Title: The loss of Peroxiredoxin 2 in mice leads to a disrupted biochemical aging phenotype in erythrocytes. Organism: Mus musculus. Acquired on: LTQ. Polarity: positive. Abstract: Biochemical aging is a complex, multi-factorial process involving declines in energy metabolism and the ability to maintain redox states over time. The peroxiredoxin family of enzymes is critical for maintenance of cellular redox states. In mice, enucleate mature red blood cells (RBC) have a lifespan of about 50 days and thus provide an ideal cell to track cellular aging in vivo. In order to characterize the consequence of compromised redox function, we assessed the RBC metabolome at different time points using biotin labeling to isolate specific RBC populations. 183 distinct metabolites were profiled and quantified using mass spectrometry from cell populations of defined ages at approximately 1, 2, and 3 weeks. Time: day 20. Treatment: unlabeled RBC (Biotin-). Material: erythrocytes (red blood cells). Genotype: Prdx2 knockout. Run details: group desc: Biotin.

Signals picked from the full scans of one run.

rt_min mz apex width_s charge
4.95 840.1 2.9e4 4 -
4.95 635.4 2.4e4 3 -
4.95 892.4 2.4e4 6 -
4.95 336.4 2.4e4 5 -
4.95 839.0 2.1e4 3 -
4.95 148.2 1.9e4 11 -
4.95 139.1 1.6e4 10 -
4.95 393.2 1.3e4 9 -
4.96 411.5 6.5e4 5 1
4.96 346.1 4.2e4 2 -
4.96 444.1 2.7e4 2 -
4.96 891.6 2.2e4 3 -
4.96 347.1 2.2e4 3 -
4.96 809.6 1.8e4 5 -
4.97 977.8 3.2e4 3 -
4.97 772.3 3.0e4 4 -
4.97 901.9 2.8e4 3 -
4.97 775.4 2.4e4 3 -
4.97 241.1 2.1e4 6 -
4.97 119.1 1.6e4 4 -
4.97 192.1 1.6e4 18 -
4.97 113.2 1.5e4 20 -
4.97 757.8 1.5e4 4 -
4.97 370.2 1.5e4 7 -
4.97 793.5 1.3e4 3 -
4.98 845.6 4.8e4 5 -
4.98 861.6 3.9e4 5 -
4.98 250.1 4.7e4 2 -
4.98 834.3 4.5e4 3 1
4.98 838.7 2.7e4 4 -
4.98 235.1 2.7e4 15 -
4.98 904.3 2.5e4 6 -
4.98 903.3 2.1e4 4 -
4.98 930.7 1.9e4 3 -
4.98 783.4 1.4e4 4 -
4.98 134.2 1.3e4 13 -
4.98 544.2 1.1e4 5 -
4.99 989.2 5.2e4 2 -
4.99 413.0 2.6e4 8 -
4.99 985.2 2.3e4 2 -
4.99 857.7 2.2e4 3 -
4.99 576.2 2.1e4 2 -
4.99 373.2 1.5e4 4 -
4.99 637.9 1.3e4 2 -
4.99 514.2 9.2e3 2 -
5.00 854.7 4.7e4 5 -
5.00 796.7 2.4e4 3 -
5.00 896.2 2.3e4 3 -
5.00 434.6 2.1e4 4 -
5.00 505.4 2.0e4 4 -
5.00 646.1 1.0e4 4 -
5.00 672.8 9.9e3 5 -
5.00 311.2 6.2e4 2 -
5.00 333.3 4.8e4 3 -
5.00 208.2 3.3e4 17 -
5.00 711.3 2.3e4 3 -
5.00 500.3 2.3e4 3 -
5.00 844.5 2.3e4 2 -
5.00 706.2 2.2e4 5 -
5.00 353.3 2.1e4 5 -
5.00 829.8 2.1e4 4 -
5.00 753.2 1.6e4 4 -
5.00 462.3 1.2e4 9 -
5.00 467.1 1.1e4 3 -
5.01 977.2 5.1e4 3 -
5.01 606.3 4.8e4 6 1
5.01 786.3 2.9e4 4 -
5.01 984.2 2.8e4 3 -
5.01 309.2 2.5e4 5 -
5.01 987.1 2.3e4 5 -
5.01 883.9 2.1e4 2 -
5.01 485.2 1.3e4 10 -
5.01 577.3 1.2e4 5 -
5.01 513.3 9.5e3 4 -
5.01 460.3 8.5e3 6 -
5.02 969.1 4.8e4 3 -
5.02 699.8 4.2e4 3 -
5.02 964.3 3.4e4 11 -
5.02 887.6 3.1e4 7 -
5.02 804.8 2.6e4 3 -
5.02 517.3 2.3e4 3 -
5.02 692.1 2.0e4 3 -
5.02 336.7 1.8e4 4 -
5.02 869.6 1.6e4 3 -
5.02 676.2 1.3e4 4 -
5.02 755.4 1.3e4 6 -
5.02 874.1 4.6e4 5 -
5.02 211.1 4.1e4 5 -
5.02 997.3 3.2e4 2 -
5.02 806.2 3.2e4 5 -
5.02 432.0 3.1e4 2 -
5.02 856.1 3.0e4 4 -
5.02 775.5 2.9e4 4 -
5.02 159.2 2.8e4 16 -
5.02 353.6 2.8e4 5 -
5.02 435.7 2.8e4 3 -
5.02 827.3 2.4e4 3 -
5.02 932.2 2.4e4 4 -
5.02 852.1 2.3e4 3 -
5.02 954.9 2.1e4 3 -
5.02 960.7 1.6e4 4 -
5.02 374.2 1.6e4 7 -
5.02 897.8 1.4e4 3 -
5.03 847.3 3.3e4 6 1
5.03 863.1 2.6e4 6 -
5.03 821.8 2.3e4 2 -
5.03 145.1 1.9e4 12 -
5.03 116.2 1.3e4 19 -
5.03 540.1 1.3e4 3 -
5.03 604.0 1.3e4 3 -
5.03 762.4 1.1e4 3 -
5.03 468.2 9.9e3 7 -
5.03 140.2 8.9e3 5 -
5.04 812.1 3.9e4 5 -
5.04 807.0 3.4e4 5 -
5.04 790.4 3.3e4 2 -
5.04 407.3 2.8e4 6 -
5.04 429.3 2.8e4 2 -
5.04 690.3 2.7e4 3 1
5.04 646.9 1.9e4 3 -
5.04 983.3 1.6e4 5 -
5.04 452.3 1.5e4 4 -
5.04 622.4 1.2e4 5 -
5.05 411.0 5.7e4 5 -
5.05 831.2 2.9e4 4 -
5.05 782.6 2.8e4 2 -
5.05 942.9 2.8e4 7 -
5.05 408.3 2.1e4 5 -
5.05 714.8 1.9e4 3 -
5.05 371.3 1.9e4 9 -
5.05 373.4 1.7e4 4 -
5.05 428.2 1.3e4 6 -
5.05 526.1 1.2e4 3 -
5.05 405.2 1.1e4 3 -
5.05 583.3 9.4e3 4 -
5.05 605.4 5.7e4 3 -
5.05 561.4 4.7e4 3 1
5.05 556.2 4.2e4 3 1
5.05 856.8 3.9e4 3 -
5.05 644.4 3.5e4 3 -
5.05 649.5 3.4e4 3 1
5.05 939.6 3.3e4 5 -
5.05 326.3 3.3e4 3 -
5.05 880.1 3.2e4 3 -
5.05 728.7 3.2e4 5 -
5.05 281.2 3.0e4 3 -
5.05 313.1 2.7e4 11 -
5.05 450.2 2.1e4 3 -
5.05 477.3 1.7e4 5 -
5.05 423.4 1.4e4 3 -
5.05 122.3 1.1e4 15 -
5.05 539.2 9.4e3 2 -
5.06 263.2 6.6e4 2 -
5.06 600.3 5.4e4 3 1
5.06 901.2 4.8e4 3 -
5.06 834.5 4.1e4 4 -
5.06 214.2 4.1e4 3 -
5.06 384.2 3.2e4 3 -
5.06 389.3 2.9e4 3 -
5.06 872.2 1.6e4 4 -
5.07 426.2 5.4e4 9 1
5.07 285.2 4.1e4 4 -
5.07 823.2 3.7e4 3 -
5.07 390.4 3.5e4 3 -
5.07 839.3 3.0e4 3 -
5.07 688.3 2.9e4 4 -
5.07 863.9 2.1e4 3 -
5.07 612.2 1.9e4 7 -
5.07 921.6 1.9e4 3 -
5.07 663.0 1.8e4 3 -
5.07 364.2 1.4e4 6 -
5.07 660.4 1.1e4 6 -
5.07 255.2 4.5e4 11 -
5.07 330.0 4.5e4 8 -
5.07 412.6 3.4e4 4 -
5.07 238.1 2.2e4 3 -
5.07 720.1 1.8e4 5 -
5.07 499.3 1.2e4 8 -
5.08 909.1 4.5e4 3 -
5.08 294.1 3.9e4 7 -
5.08 299.2 3.8e4 11 -
5.08 295.2 2.9e4 12 -
5.08 824.6 2.9e4 4 -
5.08 533.3 2.5e4 3 1
5.08 378.2 2.2e4 3 -
5.08 975.0 2.2e4 3 -
5.08 717.9 9.2e3 4 -
5.09 454.0 6.5e4 11 -
5.09 372.3 3.6e4 2 -
5.09 402.4 3.6e4 4 -
5.09 308.2 2.4e4 8 -
5.09 807.5 2.4e4 6 -
5.09 222.2 2.4e4 7 -
5.09 829.0 2.4e4 6 -
5.09 887.0 2.4e4 4 -
5.09 461.3 1.2e4 5 -
5.09 859.2 5.7e4 2 -
5.09 410.6 5.4e4 4 -
5.09 886.3 4.7e4 5 -
5.09 453.3 3.8e4 4 -
